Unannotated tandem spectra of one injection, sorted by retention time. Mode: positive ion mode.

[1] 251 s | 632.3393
86.0920 18
159.0896 28
187.0845 16
200.1421 18
227.1550 14
255.1506 26
272.1761 100
273.1803 19
300.1713 12
315.1685 13

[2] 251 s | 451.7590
70.0600 13
86.0921 30
173.1270 100
185.0998 18
237.1339 26
254.1612 45
302.1717 12
373.2361 12
384.2054 11
401.2307 14

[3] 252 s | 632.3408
86.0922 14
159.0901 25
170.0595 15
185.1639 16
213.1582 14
255.1486 22
272.1756 100
273.1788 19
300.1713 14
315.1680 16

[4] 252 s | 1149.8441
1133.5034 9
1141.8341 9
1142.1688 18
1142.5021 13
1142.8313 12
1143.1542 7
1147.5063 54
1147.8401 93
1148.1766 100
1149.8363 6

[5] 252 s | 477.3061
70.0605 17
86.0924 93
147.1101 17
155.0800 43
199.1797 85
218.1487 18
227.1750 47
284.1251 100
369.2151 22
397.2065 36

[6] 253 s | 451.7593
70.0602 14
86.0919 32
173.1269 100
185.1002 20
237.1343 26
254.1611 46
259.1552 10
302.1710 14
373.2359 16
401.2309 14

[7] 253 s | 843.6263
70.0601 8
86.0923 17
112.0833 8
120.0775 19
130.0621 11
136.0730 19
141.1001 6
159.0896 25
832.6202 7
843.6254 100

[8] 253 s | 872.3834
70.0598 13
86.0922 17
120.0773 20
136.0735 22
159.0904 26
843.3742 10
843.6260 9
843.8740 12
865.3828 8
872.3819 100

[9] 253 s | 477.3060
86.0919 100
147.1107 14
155.0793 36
199.1796 81
218.1489 13
227.1745 34
256.1291 13
284.1242 89
369.2144 17
397.2103 27

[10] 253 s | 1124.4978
1109.8275 9
1110.1587 7
1110.4929 6
1113.1652 6
1118.1547 10
1118.4905 19
1118.8188 14
1119.1571 15
1119.4923 9
1124.4980 100

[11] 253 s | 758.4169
70.0599 6
86.0917 13
120.0787 9
136.0733 7
173.0907 6
187.1065 100
188.1094 9
201.0840 6
288.1559 13
357.1395 5

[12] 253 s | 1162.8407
1124.4950 16
1125.1578 12
1148.1782 10
1148.8330 11
1156.4913 16
1156.8450 21
1157.1638 19
1157.5015 12
1157.8406 11
1162.8369 100

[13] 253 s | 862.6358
70.0600 15
86.0920 25
120.0779 22
130.0623 15
136.0737 31
159.0900 37
854.3851 8
860.8840 65
861.1334 100
862.6358 11

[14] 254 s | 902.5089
86.0917 6
120.0778 5
136.0724 9
159.0903 10
454.2763 9
803.4344 6
843.1255 7
843.3737 10
843.6257 9
902.5076 100

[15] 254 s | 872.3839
70.0599 12
86.0918 18
120.0776 18
130.0616 9
136.0738 27
159.0895 27
843.3777 11
843.6210 15
843.8764 12
872.3831 100

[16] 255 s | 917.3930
86.0918 31
120.0756 22
136.0743 28
159.0900 31
843.1236 48
843.3743 85
843.6248 100
843.8744 86
844.1254 53
844.3708 27

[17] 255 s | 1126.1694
1110.1567 11
1110.4951 10
1118.1565 12
1118.4879 21
1118.8195 15
1119.1542 16
1119.4886 10
1123.8273 56
1124.1624 92
1124.4966 100

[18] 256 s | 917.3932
86.0918 44
136.0745 24
159.0887 32
789.9884 21
843.1248 45
843.3749 73
843.6261 100
843.8760 43
844.1254 53
844.3849 22

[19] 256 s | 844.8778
70.0601 7
86.0918 12
120.0777 14
130.0626 8
136.0733 15
159.0899 17
832.8732 6
843.1262 57
843.3766 100
844.8748 7

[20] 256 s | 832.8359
70.0606 7
86.0923 7
229.1550 100
230.1575 16
245.0757 8
360.1048 5
409.1750 7
455.1801 11
541.2250 6
699.2516 5

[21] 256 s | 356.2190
84.0394 11
86.0916 100
87.0963 9
113.0664 3
120.0781 8
129.0609 3
132.0992 28
141.0640 5
197.1272 62
245.1831 4

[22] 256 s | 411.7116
84.0763 34
86.0918 20
120.0782 71
129.0976 16
130.0600 12
132.0782 17
159.0900 100
166.0850 18
257.1604 19
372.1903 15

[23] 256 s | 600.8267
86.0924 33
116.0676 31
133.0585 22
212.1023 19
226.1180 18
244.0932 100
297.1950 21
333.6836 20
357.1776 37
472.2561 20

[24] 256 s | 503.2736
72.0758 62
86.0927 57
120.0784 100
197.0906 29
201.1226 44
230.0769 63
249.1228 38
271.1758 32
277.1196 28
451.2311 60

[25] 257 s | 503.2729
72.0758 66
86.0923 67
120.0778 100
169.0974 29
201.1225 46
230.0759 44
249.1236 39
277.1187 34
288.2028 27
451.2291 41

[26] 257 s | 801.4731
252.1336 39
270.1432 55
339.1685 35
341.2177 40
369.2138 61
456.2461 33
500.3102 100
553.3019 39
571.3099 35
670.3790 32

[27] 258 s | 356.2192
84.0407 15
85.0446 4
86.0920 100
120.0760 7
129.0629 7
132.0988 19
141.0638 4
197.1293 37
198.1269 6

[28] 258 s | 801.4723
187.1429 41
215.1374 56
252.1334 43
270.1463 99
339.1664 42
357.1776 52
369.2141 65
500.3039 100
553.3001 46
670.3790 42

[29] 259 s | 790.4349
120.0773 17
185.1625 26
203.1022 43
213.1597 57
243.1349 19
342.2040 100
343.2057 16
350.1722 21
441.2747 25
489.2720 19

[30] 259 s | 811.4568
86.0906 26
127.0835 54
155.0799 100
252.1336 80
323.2095 63
351.2042 68
567.2767 60
652.3626 23
680.3619 47
811.4559 89

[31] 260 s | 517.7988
84.0400 20
84.0761 20
86.0930 17
102.0514 22
120.0775 100
129.0988 29
173.1279 51
201.0862 27
201.1222 23
242.1485 14

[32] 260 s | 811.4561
70.0606 24
127.0830 72
155.0797 100
252.1348 98
294.1814 35
323.2093 56
351.2038 41
567.2776 39
680.3652 42
811.4510 30

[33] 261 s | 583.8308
84.0389 31
84.0771 40
86.0916 100
129.0991 94
186.1228 40
200.1008 40
212.1021 64
226.1199 36
229.1540 39
325.1854 32

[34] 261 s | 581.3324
84.0761 31
86.0916 81
129.0998 100
186.1224 38
212.1016 62
226.1199 39
229.1550 39
325.1890 27
386.1802 30
515.2222 27

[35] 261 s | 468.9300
84.0772 15
86.0920 50
120.0779 100
121.0800 10
129.1000 20
166.0839 30
200.1386 42
215.1378 21
228.1347 10
244.1290 11

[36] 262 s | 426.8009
86.0920 100
127.0832 18
129.1005 31
132.0994 73
157.1309 19
197.1277 70
199.1791 27
203.1391 33
226.1548 31
283.1785 23

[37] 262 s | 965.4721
115.0837 19
136.0735 20
183.1470 15
198.1220 17
226.1186 100
341.1816 83
355.1612 35
389.1762 16
553.3376 22
862.4109 27

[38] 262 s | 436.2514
84.0393 28
84.0761 32
86.0924 31
102.0511 41
129.0993 100
186.1225 30
226.1244 41
271.1522 27
314.1922 32
386.1789 59

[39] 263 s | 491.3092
86.0919 100
102.0510 27
155.0795 28
225.1710 49
253.1663 28
284.1238 24
355.2831 27
366.2505 26
383.2784 30
468.3667 64

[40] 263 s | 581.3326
70.0600 25
84.0761 31
86.0914 83
120.0754 20
129.0992 100
186.1221 28
226.1166 42
229.1537 25
233.1502 19
386.1795 37

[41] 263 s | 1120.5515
380.1472 29
398.1680 32
493.2318 10
497.2364 26
628.3304 100
629.3342 31
741.4130 14
890.3871 13
989.4553 13
1120.5507 26

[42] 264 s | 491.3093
86.0919 100
102.0512 31
155.0793 24
225.1702 51
253.1651 33
284.1239 28
355.2822 29
366.2513 27
383.2766 36
468.3665 63

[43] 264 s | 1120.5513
251.1021 13
380.1474 33
398.1681 34
497.2366 29
628.3304 100
629.3334 31
741.4151 13
890.3885 13
989.4556 14
1120.5499 24

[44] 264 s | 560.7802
86.0920 18
132.0993 17
136.0731 21
213.0865 20
223.1069 100
251.1030 47
270.1091 19
287.1350 26
380.1473 35
398.1671 31

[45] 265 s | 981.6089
70.0588 9
86.0928 13
102.0516 8
199.1814 22
215.1380 10
226.1180 9
356.2134 7
366.2507 8
617.3572 7
981.6084 100

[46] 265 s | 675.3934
86.0920 23
102.0514 28
171.0747 51
189.0855 26
199.1797 15
243.1339 14
300.1203 100
301.1231 16
318.1302 81
431.2154 35

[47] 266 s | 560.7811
86.0914 45
132.0990 23
136.0733 22
159.0895 24
213.0861 21
223.1075 100
251.1031 43
287.1353 31
380.1465 31
398.1679 32

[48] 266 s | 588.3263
86.0917 48
120.0778 70
199.1789 24
203.1016 51
227.1757 13
231.0974 100
233.1638 35
244.0928 14
261.1596 13
344.1814 37

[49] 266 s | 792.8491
86.0922 16
229.1189 14
229.1539 100
230.1574 24
340.1521 13
360.1023 18
455.1797 22
460.1711 14
584.2179 13
699.2457 17

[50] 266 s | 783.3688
101.0664 18
159.0904 13
183.1468 43
211.1443 31
241.0820 17
318.1829 22
369.1409 100
370.1433 22
415.2344 40
466.1951 28

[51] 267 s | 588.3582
86.0919 30
120.0772 20
199.1796 16
203.1018 48
215.1398 6
227.1747 10
231.0972 100
232.1007 11
245.1867 11
344.1814 27

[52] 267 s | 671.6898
70.0600 40
86.0921 27
120.0779 60
129.0999 23
227.1012 23
263.1390 100
300.1198 23
318.1333 21
573.7938 36
664.8625 24

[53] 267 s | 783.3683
70.0596 20
101.0672 38
120.0781 17
183.1483 73
211.1443 41
229.1535 18
318.1822 19
369.1418 100
415.2328 37
466.1935 28

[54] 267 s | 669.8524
70.0602 36
86.0915 32
120.0775 51
129.0992 29
227.1025 22
263.1391 100
323.1706 30
573.7958 35
574.2925 27
665.3672 29

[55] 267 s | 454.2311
70.0600 16
86.0922 100
120.0768 19
173.1278 21
185.1653 11
199.1796 58
227.1737 27
229.1550 13
230.0779 16
231.1678 13

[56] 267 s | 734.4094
86.0925 82
120.0782 81
185.1655 59
213.1590 59
233.1634 91
244.0935 71
245.0763 84
261.1602 76
328.1873 82
457.2308 100

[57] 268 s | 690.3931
70.0600 29
86.0916 51
120.0784 43
129.0984 34
159.0893 32
201.1227 100
227.1023 48
229.1174 43
357.1768 58
456.2473 31

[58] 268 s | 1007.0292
226.1199 4
263.1385 17
323.1727 13
585.3023 26
586.3063 8
664.8663 5
700.3808 4
700.8829 4
878.4267 5
1007.0277 100

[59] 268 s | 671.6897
70.0601 37
120.0788 16
129.0986 19
159.0899 23
263.1391 100
323.1724 20
573.7955 36
574.2970 18
664.8642 27
665.3685 18

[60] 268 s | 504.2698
84.0760 25
86.0921 41
120.0775 15
129.0994 26
130.0625 13
130.0830 18
132.0779 18
159.0894 100
170.0584 18
200.1397 24

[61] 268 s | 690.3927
86.0920 56
120.0779 27
159.0888 34
173.0897 27
201.0865 100
201.1215 48
229.1169 26
243.1320 50
314.1718 70
357.1767 28

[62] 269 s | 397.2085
86.0919 31
102.0509 9
113.0687 12
120.0774 85
132.0992 12
156.1012 16
201.1226 100
229.1171 19
249.1247 17
277.1199 16

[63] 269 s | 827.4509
86.0923 25
187.1062 40
229.1181 35
286.1399 66
300.1553 29
371.2300 25
399.2249 38
528.2677 100
529.2678 24
641.3550 28

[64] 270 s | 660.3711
70.0597 17
86.0924 16
101.0668 77
143.1160 42
171.1122 32
215.1382 100
248.1395 16
299.1717 78
300.1755 14
362.2072 18

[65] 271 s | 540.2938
70.0596 40
86.0917 79
116.0662 19
120.0776 56
136.0724 16
159.0896 53
173.1268 100
201.1231 26
249.1220 27
263.1387 67

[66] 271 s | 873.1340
70.0601 22
212.1029 26
279.1337 100
359.1742 21
375.2054 15
430.2455 14
458.2431 16
464.2153 53
662.3616 14
674.3478 18

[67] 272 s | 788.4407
86.0919 9
145.0954 11
173.0908 47
215.1386 15
243.1339 22
302.1359 100
303.1390 13
387.2252 9
415.2207 36
528.3064 11

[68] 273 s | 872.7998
70.0599 17
212.1028 15
279.1349 100
280.1394 16
331.1791 14
375.2057 16
430.2463 12
458.2416 17
464.2170 31
662.8638 11

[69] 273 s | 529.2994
84.0760 29
86.0921 51
102.0509 38
129.0993 100
184.0702 20
186.1213 29
201.1210 15
226.1185 37
233.1517 20
243.1399 16

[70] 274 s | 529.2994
84.0759 28
86.0922 86
102.0517 32
129.0999 100
186.1221 44
202.0813 31
215.1398 30
226.1206 39
233.1500 32
243.1431 26

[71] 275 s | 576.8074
70.0599 17
86.0919 53
120.0779 100
127.0837 17
129.1004 26
136.0731 37
145.0944 32
173.0900 18
187.1056 17
235.1067 19

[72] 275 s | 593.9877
84.0765 26
86.0918 44
110.0679 100
120.0778 31
129.0990 92
156.0739 85
214.1170 14
229.1564 14
303.1471 22
509.2418 16

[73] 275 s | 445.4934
86.0921 42
110.0670 100
120.0784 27
129.0990 36
156.0752 72
159.0901 46
170.0589 47
263.1378 66
303.1456 28
428.1326 28

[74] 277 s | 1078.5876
212.1019 26
325.1543 30
325.1877 66
438.2365 44
453.2470 57
454.2486 24
524.2806 24
641.3630 100
642.3685 31
762.4150 32

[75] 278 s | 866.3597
70.0600 28
86.0916 16
120.0775 29
199.1075 35
227.1019 100
313.1562 13
374.1718 19
425.1690 18
526.2124 15
554.2087 24

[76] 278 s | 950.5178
86.0934 27
215.1340 19
243.1337 46
326.1744 46
344.1840 100
345.1840 18
429.2742 26
439.2552 50
457.2655 74
570.3544 24

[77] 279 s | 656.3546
86.0924 44
120.0775 100
129.0995 27
136.0733 84
145.0590 16
173.0539 43
230.0765 58
265.1169 25
293.1162 20
349.1534 28

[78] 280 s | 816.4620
86.0920 24
159.0896 30
272.1761 100
297.1568 32
300.1723 35
315.1675 42
428.2528 38
483.2383 25
614.3302 27
816.4616 25

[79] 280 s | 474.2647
86.0922 100
129.0980 25
130.0833 33
136.0730 94
147.1116 35
251.1014 24
253.1659 95
270.1940 36
278.1539 39
426.3178 32

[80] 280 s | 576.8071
72.0757 10
86.0916 11
120.0777 100
121.0813 9
159.0905 10
219.1489 46
230.0765 16
247.1439 10
343.1607 9
564.3159 18

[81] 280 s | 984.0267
120.0776 17
213.0847 15
286.1552 35
349.1499 13
415.1974 47
440.2116 11
458.2230 100
459.2290 26
500.2886 16
571.3088 12

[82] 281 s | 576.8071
72.0756 9
84.0766 11
86.0919 17
120.0777 100
121.0818 10
129.1000 13
159.0904 14
219.1490 36
230.0771 16
564.3154 16

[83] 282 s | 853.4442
86.0923 65
110.0694 32
132.0988 42
159.0887 20
199.1057 20
227.1027 100
239.1138 32
245.1866 43
340.1915 22
471.2825 43

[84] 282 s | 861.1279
70.0599 24
86.0919 43
112.0839 13
120.0772 36
130.0621 15
136.0731 41
141.0989 14
159.0891 44
191.1162 8
861.1277 100

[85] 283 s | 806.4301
86.0917 74
143.1153 42
171.1103 74
229.1171 44
245.0776 50
358.1622 100
399.2248 40
415.1800 31
429.1969 36
528.2678 85

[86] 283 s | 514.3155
84.0755 31
86.0915 80
104.0497 42
120.0791 27
129.0995 100
183.1477 33
185.1628 47
228.1681 23
326.1722 91
454.3375 35

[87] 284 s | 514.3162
86.0923 100
120.0782 14
129.0992 38
143.1160 62
159.0909 27
171.1112 57
199.1799 22
231.1708 34
284.1967 61
285.2006 15

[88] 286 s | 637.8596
72.0758 22
86.0918 44
110.0678 20
120.0775 100
219.1487 63
233.1651 18
243.1315 16
244.0918 17
247.1432 54
573.3378 17

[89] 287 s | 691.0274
86.0922 34
104.0490 29
110.0676 28
120.0788 29
129.0989 32
130.0629 19
159.0902 100
240.0974 34
301.1549 38
318.1830 20

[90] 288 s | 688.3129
104.0486 32
159.0897 100
160.0926 12
240.0978 44
290.1342 22
301.1553 32
318.1288 11
318.1803 20
371.1393 17
557.2195 12

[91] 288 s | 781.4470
86.0926 20
155.0801 14
183.1482 20
229.1547 100
383.1961 19
411.2275 22
412.2211 16
525.3015 26
535.2863 16
553.2972 17

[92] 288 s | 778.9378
86.0911 14
183.1482 18
213.1595 12
229.1539 100
240.1704 13
342.2059 13
383.1905 12
440.2104 21
525.3044 26
553.2956 28

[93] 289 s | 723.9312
86.0916 33
120.0773 30
129.0995 12
136.0724 13
187.1427 100
215.1390 16
230.0760 18
316.1515 10
349.1507 17
377.1461 22

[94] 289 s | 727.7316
86.0919 37
120.0776 31
129.0996 9
136.0732 18
187.1428 100
188.1461 11
215.1390 17
230.0774 18
349.1515 13
377.1439 18

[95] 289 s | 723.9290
86.0919 39
120.0776 32
136.0737 15
187.1422 100
215.1373 19
229.1542 18
230.0763 23
316.1502 19
349.1527 18
377.1473 19

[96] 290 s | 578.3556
70.0604 23
84.0769 34
86.0915 51
120.0774 52
129.0988 85
132.0783 22
159.0901 100
170.0592 18
244.1655 24
283.1437 17

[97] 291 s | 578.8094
84.0749 34
86.0919 50
120.0763 31
129.0997 66
130.0619 25
159.0899 100
160.0942 20
170.0564 16
200.1419 15
244.1656 36

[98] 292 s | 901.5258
215.1390 23
243.1345 26
268.1658 31
314.1724 29
387.2248 27
415.2210 100
416.2233 30
500.3067 27
528.3018 46
529.3108 24

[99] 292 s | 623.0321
86.0920 19
129.0988 19
393.9686 28
413.9772 22
455.9894 24
475.9949 31
477.9907 44
540.0065 100
558.0172 45
623.0309 92

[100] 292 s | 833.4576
86.0924 54
129.0993 33
141.0991 26
159.0896 42
169.0963 31
215.1378 100
256.1295 48
315.1833 30
369.2147 34
486.2539 40

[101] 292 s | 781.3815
86.0915 15
120.0775 43
231.0967 19
233.1644 17
259.0921 100
263.1419 18
388.1514 16
406.1617 79
407.1642 19
519.2448 19

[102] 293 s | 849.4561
86.0915 20
120.0769 20
136.0724 13
187.1435 100
188.1454 11
215.1388 29
230.0772 12
341.2202 13
349.1541 11
377.1484 18

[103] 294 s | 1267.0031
438.2345 40
439.2395 9
458.2414 21
535.2867 46
536.2866 19
614.3339 23
615.3269 7
632.3398 36
729.3930 100
730.3950 42

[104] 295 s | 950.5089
70.0599 63
195.1133 61
226.1200 43
318.1438 43
438.2356 100
458.2399 55
535.2883 80
614.3342 44
632.3406 63
729.3908 78

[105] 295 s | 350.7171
72.0761 17
84.0395 13
86.0920 61
131.1142 11
156.0992 10
197.1279 8
201.1232 100
202.1252 13
229.1178 31
242.1482 9

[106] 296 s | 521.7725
86.0923 5
103.0502 5
120.0777 100
121.0800 8
146.0956 5
157.1060 5
225.1707 10
253.1615 7
389.2720 6
417.2636 11

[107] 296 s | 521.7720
70.0605 24
86.0925 16
112.0850 9
120.0781 100
130.0640 13
217.1352 23
225.1716 14
253.1663 12
263.1388 17
417.2610 9

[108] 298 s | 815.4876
86.0915 22
200.1386 88
228.1334 100
231.0966 22
326.1726 21
341.2193 35
344.1820 23
424.2581 19
442.2678 18
553.2999 27

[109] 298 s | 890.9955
86.0918 19
187.0682 25
215.1387 20
272.1577 17
300.1554 100
369.2135 17
399.2255 43
400.2222 11
527.2943 12
614.3552 11

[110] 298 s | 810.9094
86.0922 34
120.0767 32
136.0740 37
200.1385 82
215.1381 29
228.1343 100
326.1716 25
341.2209 46
344.1840 29
553.2997 32

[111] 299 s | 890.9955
86.0921 38
187.0698 25
215.1371 33
300.1560 100
301.1606 17
369.2147 21
399.2229 49
400.2234 17
512.3126 17
614.3510 19

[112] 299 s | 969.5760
169.1330 14
316.1657 18
388.0963 27
501.1822 29
547.2874 100
548.2908 43
572.2206 52
643.2584 38
743.4124 26
744.4096 15

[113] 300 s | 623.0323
120.0777 41
207.1117 100
208.1148 22
235.1061 36
455.9829 19
475.9971 31
477.9937 37
540.0076 81
558.0170 28
623.0336 91

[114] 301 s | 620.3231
86.0926 18
120.0775 40
207.1112 71
235.1062 29
393.9724 20
455.9893 19
475.9911 27
477.9882 38
540.0068 100
558.0179 32

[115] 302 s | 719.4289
86.0918 17
104.0479 20
212.1034 17
246.0906 100
247.0918 12
325.1880 33
359.1755 52
424.2550 12
472.2611 13
570.3621 22

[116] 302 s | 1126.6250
86.0920 4
130.0712 3
138.0521 4
204.0869 10
274.0934 4
366.1378 7
527.2761 5
597.3365 3
678.3964 4
1126.6219 100

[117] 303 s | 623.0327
120.0770 18
393.9729 18
415.9710 19
455.9915 24
475.9964 27
477.9906 36
540.0040 84
541.0099 15
558.0175 27
623.0321 100

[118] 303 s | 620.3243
86.0916 13
120.0776 19
393.9711 28
413.9773 15
415.9745 14
455.9887 14
475.9930 24
477.9923 28
540.0051 100
558.0189 24

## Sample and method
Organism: Homo sapiens
Mass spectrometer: maXis
Material: sputum
Clinical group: cystic fibrosis
Method: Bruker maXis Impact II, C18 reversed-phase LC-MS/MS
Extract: ethyl acetate and methanol
Title: Longitudinal CF Sputum Samples
MassIVE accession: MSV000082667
